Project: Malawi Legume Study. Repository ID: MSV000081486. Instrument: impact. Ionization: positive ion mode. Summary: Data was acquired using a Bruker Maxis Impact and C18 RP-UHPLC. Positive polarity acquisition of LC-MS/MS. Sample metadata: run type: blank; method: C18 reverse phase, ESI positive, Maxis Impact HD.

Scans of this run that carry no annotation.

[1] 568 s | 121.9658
above 50% of base peak:
121.966
below 10%:
92.931	107.050	108.069

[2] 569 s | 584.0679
above 50% of base peak:
584.062
10-50%:
226.949	582.370
below 10%:
80.946	115.073	184.887	248.859	276.958	517.899	558.036

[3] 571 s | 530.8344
above 50% of base peak:
226.951
10-50%:
158.963
below 10%:
90.959	90.975	120.984	206.087	227.955	231.003	284.820	514.702

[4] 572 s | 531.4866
above 50% of base peak:
226.951	531.485
10-50%:
90.979	158.963
below 10%:
107.966	190.896	208.038	227.953	362.923	529.365

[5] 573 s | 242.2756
above 50% of base peak:
85.104	107.968
10-50%:
94.989	121.080	125.979	130.966	144.053	195.971	219.998	220.892

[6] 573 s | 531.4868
above 50% of base peak:
226.949	531.486
10-50%:
158.964
below 10%:
90.978	227.954	294.946	362.929	386.941	529.360	529.560

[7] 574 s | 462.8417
above 50% of base peak:
90.978	226.950
10-50%:
158.961	184.888	227.950
below 10%:
132.987	263.951	284.805	352.798	461.330

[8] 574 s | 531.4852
above 50% of base peak:
531.487
10-50%:
226.949
below 10%:
90.979	158.915	158.962	227.957	228.957	240.986	362.922	436.660

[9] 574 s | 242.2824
above 50% of base peak:
242.282
10-50%:
85.106
below 10%:
90.964	99.116	107.965	128.953	175.030	181.065	197.057	203.094

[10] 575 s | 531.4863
above 50% of base peak:
531.487
10-50%:
226.950
below 10%:
90.977	158.963	227.951	326.996	352.800	363.926	365.892	529.435

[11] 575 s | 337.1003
above 50% of base peak:
337.102
10-50%:
335.223
below 10%:
83.088	104.990	132.985	142.123	169.184	200.954	201.045	335.126

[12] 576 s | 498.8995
above 50% of base peak:
158.965	226.949
10-50%:
90.978	284.812	496.329	496.828	497.321	497.375
below 10%:
227.954	243.929

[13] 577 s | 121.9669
above 50% of base peak:
121.965
below 10%:
106.053

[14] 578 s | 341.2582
above 50% of base peak:
90.973	221.903
10-50%:
107.966	146.997	175.050	204.988	207.022	290.208	300.969	323.114

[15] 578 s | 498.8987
above 50% of base peak:
158.963	226.948
10-50%:
90.979	135.001	184.882	252.869	263.135	294.942	362.932	497.255

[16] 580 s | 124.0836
above 50% of base peak:
124.087
below 10%:
84.066	107.060	117.044	119.958

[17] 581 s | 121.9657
above 50% of base peak:
121.965
10-50%:
122.096
below 10%:
120.963	122.076

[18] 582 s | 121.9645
above 50% of base peak:
121.966
below 10%:
80.941	105.070

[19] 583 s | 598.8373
above 50% of base peak:
226.948
10-50%:
90.979	158.961	226.916	294.943	362.926	464.895
below 10%:
80.951	366.754	462.724

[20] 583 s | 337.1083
above 50% of base peak:
337.104
below 10%:
132.989	151.011	169.029	190.045	195.169	200.947	218.918	252.129	267.156

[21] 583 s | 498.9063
above 50% of base peak:
226.948
10-50%:
90.980	158.956	362.928	495.824	496.342	496.831
below 10%:
135.004	162.998	497.278

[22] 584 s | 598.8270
above 50% of base peak:
226.950	362.924
10-50%:
90.980	158.965	184.887	226.918	294.944	430.914
below 10%:
258.887	363.921

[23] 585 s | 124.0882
above 50% of base peak:
124.087
below 10%:
107.047

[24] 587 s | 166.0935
above 50% of base peak:
124.086	166.096
10-50%:
83.064	149.080
below 10%:
126.089	149.030	162.005

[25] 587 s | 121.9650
above 50% of base peak:
121.965
below 10%:
81.048	105.074

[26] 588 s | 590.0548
above 50% of base peak:
587.549	588.546
10-50%:
158.964	216.922	226.951	352.891	354.893	420.881	452.980	587.427

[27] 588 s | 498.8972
above 50% of base peak:
226.950
10-50%:
90.979	158.963	362.929	496.319
below 10%:
87.979	160.968	302.820	388.851	391.928

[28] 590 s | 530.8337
above 50% of base peak:
226.952
10-50%:
90.979	158.961
below 10%:
120.981	226.919	227.951	302.816	362.928

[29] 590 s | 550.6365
above 50% of base peak:
550.630
10-50%:
158.967
below 10%:
90.978	226.947	315.187	422.012	425.212	441.001	531.017	547.481

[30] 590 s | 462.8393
above 50% of base peak:
158.963	226.952
10-50%:
90.978
below 10%:
140.973	184.889	186.982	256.958	269.984	294.943	308.948

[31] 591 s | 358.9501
above 50% of base peak:
80.952	90.978	158.961	162.995	222.943	226.900	339.344	357.190	357.254
10-50%:
150.927

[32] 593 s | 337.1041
above 50% of base peak:
337.101
10-50%:
132.986	315.006
below 10%:
90.973	95.049	201.041	265.189	268.953	269.003	319.199

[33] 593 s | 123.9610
above 50% of base peak:
123.965
10-50%:
83.063
below 10%:
111.108	116.972

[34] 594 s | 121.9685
above 50% of base peak:
121.965
below 10%:
121.050	121.073	121.097	121.992	122.058	122.100

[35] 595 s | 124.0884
above 50% of base peak:
124.087
below 10%:
83.063	84.045	97.986	105.955	107.060	116.973

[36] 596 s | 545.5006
above 50% of base peak:
545.506
10-50%:
90.978	158.964	226.955	543.497
below 10%:
184.892	346.134	364.905	500.215	528.500

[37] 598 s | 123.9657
above 50% of base peak:
123.963
10-50%:
107.062	107.931
below 10%:
110.946

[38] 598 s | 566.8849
above 50% of base peak:
226.951
10-50%:
158.964	294.938	362.924	430.909
below 10%:
90.980	281.287	282.275	295.897	431.871

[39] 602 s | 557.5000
above 50% of base peak:
557.500
10-50%:
90.981	158.962	216.917	226.947	228.953	352.801	352.892	554.379	554.863

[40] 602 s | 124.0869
above 50% of base peak:
124.086
below 10%:
83.061

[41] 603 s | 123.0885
above 50% of base peak:
121.966	123.090
below 10%:
122.071	122.095	122.968	123.057

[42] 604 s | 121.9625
above 50% of base peak:
121.965
below 10%:
105.072	108.950

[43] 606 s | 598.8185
above 50% of base peak:
226.950
10-50%:
90.979	158.962	362.924	430.909
below 10%:
200.938	292.975	294.940	338.109	396.893

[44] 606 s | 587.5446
above 50% of base peak:
587.552
10-50%:
226.950
below 10%:
90.978	164.915	184.885	218.914	245.042	283.013	558.016	584.754

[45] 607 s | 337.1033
above 50% of base peak:
337.104
below 10%:
90.976	123.045	132.986	135.003	138.987	170.991	207.109	319.277	335.149

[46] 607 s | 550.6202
above 50% of base peak:
80.950	216.919	298.341
10-50%:
90.975	92.981	158.958	302.833	328.895	415.716	548.414

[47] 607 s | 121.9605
above 50% of base peak:
121.965
10-50%:
122.099
below 10%:
121.087	122.078

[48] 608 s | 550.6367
above 50% of base peak:
158.961	226.950	298.340
10-50%:
90.978	107.966	216.921	243.943	312.926	315.037	465.990

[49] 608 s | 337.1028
above 50% of base peak:
337.102
10-50%:
335.177
below 10%:
132.990	139.147	158.969	165.113	203.056	252.886	295.009	335.228

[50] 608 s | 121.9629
above 50% of base peak:
121.966
below 10%:
80.051

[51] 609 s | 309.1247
above 50% of base peak:
309.129
below 10%:
81.071	90.977	108.984	162.085	168.035	172.982	253.089	292.127	307.219

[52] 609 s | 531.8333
above 50% of base peak:
226.949
10-50%:
90.978	158.964
below 10%:
91.983	191.022	197.972	207.096	226.914	362.901	428.965

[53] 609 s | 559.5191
above 50% of base peak:
559.519
10-50%:
158.963	226.950	352.897
below 10%:
200.947	258.960	362.881	494.987	517.076	557.413

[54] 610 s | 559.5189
above 50% of base peak:
559.514
10-50%:
90.977	216.924	226.947
below 10%:
158.965	256.970	326.878	352.908	422.962	431.878

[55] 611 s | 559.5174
above 50% of base peak:
559.515
below 10%:
90.976	120.985	158.967	218.916	226.954	265.161	423.995	424.146	557.500

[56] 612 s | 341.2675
above 50% of base peak:
341.264
below 10%:
80.949	107.969	140.970	158.962	221.224	239.106	290.984	292.971	339.178

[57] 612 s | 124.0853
above 50% of base peak:
124.087
below 10%:
83.059	85.990	109.076

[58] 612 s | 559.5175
above 50% of base peak:
559.517
10-50%:
90.977	158.961	216.918	226.952
below 10%:
108.986	314.842	352.892	427.100	493.134

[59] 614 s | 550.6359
above 50% of base peak:
550.630
below 10%:
158.967	163.004	168.041	219.108	226.946	243.934	298.335	345.228	506.983

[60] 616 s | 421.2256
above 50% of base peak:
158.962	216.920	226.950
10-50%:
90.977	147.003	185.949	218.923	321.134	353.060	384.212
